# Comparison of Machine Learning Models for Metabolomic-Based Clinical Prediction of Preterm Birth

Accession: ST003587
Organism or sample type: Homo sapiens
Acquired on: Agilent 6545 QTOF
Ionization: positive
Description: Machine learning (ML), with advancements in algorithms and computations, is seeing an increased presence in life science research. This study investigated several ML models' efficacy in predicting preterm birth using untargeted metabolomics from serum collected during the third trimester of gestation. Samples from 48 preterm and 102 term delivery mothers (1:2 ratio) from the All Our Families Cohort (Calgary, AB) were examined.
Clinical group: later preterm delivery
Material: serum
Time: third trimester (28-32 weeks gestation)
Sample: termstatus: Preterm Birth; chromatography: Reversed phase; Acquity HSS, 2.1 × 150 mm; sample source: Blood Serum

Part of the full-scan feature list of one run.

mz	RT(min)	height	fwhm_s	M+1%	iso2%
202.180	2.11	3.5e2	6	-	-
127.073	2.11	1.1e3	6	-	-
69.495	2.13	4.0e2	24	-	-
162.091	2.15	1.2e3	6	-	-
227.052	2.15	9.0e2	6	-	-
172.075	2.15	4.6e2	6	-	-
191.108	2.16	4.0e2	7	-	-
123.092	2.16	4.6e2	7	-	-
210.073	2.16	3.5e2	6	-	-
88.509	2.17	5.4e2	38	-	-
191.078	2.17	1.9e3	5	-	-
101.060	2.17	4.4e2	4	-	-
186.074	2.18	6.6e2	4	-	-
163.033	2.18	3.9e2	4	-	-
166.047	2.19	5.5e2	12	-	-
240.083	2.19	5.0e2	8	-	-
132.053	2.19	5.5e2	4	-	-
201.073	2.20	4.4e2	9	-	-
124.028	2.21	9.2e2	4	-	-
99.044	2.21	8.4e2	5	-	-
247.048	2.21	7.6e2	5	-	-
98.518	2.21	6.7e2	4	-	-
155.001	2.22	1.3e3	5	-	-
139.036	2.22	7.7e2	6	-	-
104.008	2.22	7.5e2	146	-	-
320.095	2.22	6.6e2	7	-	-
216.195	2.22	5.6e2	6	-	-
224.127	2.22	3.5e2	5	-	-
204.123	2.23	7.5e2	6	-	-
228.066	2.23	4.7e2	5	-	-
157.047	2.23	1.8e3	5	-	-
214.118	2.24	7.9e2	6	-	-
167.013	2.24	5.1e2	84	-	-
275.109	2.24	4.7e2	7	-	-
168.045	2.25	4.4e2	5	-	-
247.128	2.26	7.3e2	4	-	-
156.008	2.26	3.9e2	5	-	-
100.075	2.27	3.8e2	4	-	-
203.088	2.28	4.0e2	4	-	-
195.110	2.29	5.1e2	5	-	-
